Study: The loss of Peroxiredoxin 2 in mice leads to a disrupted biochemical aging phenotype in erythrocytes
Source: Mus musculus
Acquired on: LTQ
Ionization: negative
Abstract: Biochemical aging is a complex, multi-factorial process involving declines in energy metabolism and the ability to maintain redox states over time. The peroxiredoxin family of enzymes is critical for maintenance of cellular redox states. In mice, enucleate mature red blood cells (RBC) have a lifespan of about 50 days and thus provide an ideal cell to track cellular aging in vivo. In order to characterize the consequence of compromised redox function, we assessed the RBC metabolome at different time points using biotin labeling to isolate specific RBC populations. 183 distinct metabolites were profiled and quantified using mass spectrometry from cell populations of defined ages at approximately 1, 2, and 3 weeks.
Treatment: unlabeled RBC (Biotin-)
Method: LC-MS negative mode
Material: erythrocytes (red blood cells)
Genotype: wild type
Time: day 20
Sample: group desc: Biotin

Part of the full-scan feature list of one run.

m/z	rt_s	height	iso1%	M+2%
261.3	59	1.6e3	-	-
268.5	59	1.0e3	-	-
804.2	60	1.7e3	35	25
127.1	60	8.5e3	-	-
144.4	61	3.2e3	-	-
344.4	61	1.0e3	-	-
160.3	61	2.3e3	-	-
328.3	61	1.1e3	-	-
260.6	62	1.2e3	-	-
244.9	62	4.3e3	-	-
120.4	62	4.3e3	-	-
216.2	62	1.3e3	-	-
200.2	63	2.7e3	-	-
267.0	63	1.4e3	-	-
320.2	63	3.4e3	20	12
170.2	64	1.7e3	-	-
344.8	65	9.7e2	-	-
434.1	65	1.2e3	-	-
330.1	65	1.0e3	-	-
212.3	65	4.5e3	-	-
224.1	65	2.6e3	-	-
144.4	66	5.1e3	-	-
196.1	66	1.7e3	-	-
236.2	66	9.2e2	-	-
302.8	66	1.2e4	15	16
196.9	66	1.0e4	16	-
167.1	66	5.7e3	-	-
211.1	66	3.2e3	-	-
235.0	66	2.0e3	-	-
325.1	66	1.9e3	-	-
337.0	66	1.3e3	-	-
514.8	66	1.0e3	32	-
142.2	67	2.1e3	-	-
341.1	67	1.9e3	-	-
160.3	67	1.8e3	-	-
302.2	67	1.4e3	-	-
259.1	67	1.2e3	-	-
631.1	67	9.3e2	-	-
251.1	67	1.7e3	-	-
148.2	68	6.3e3	-	-
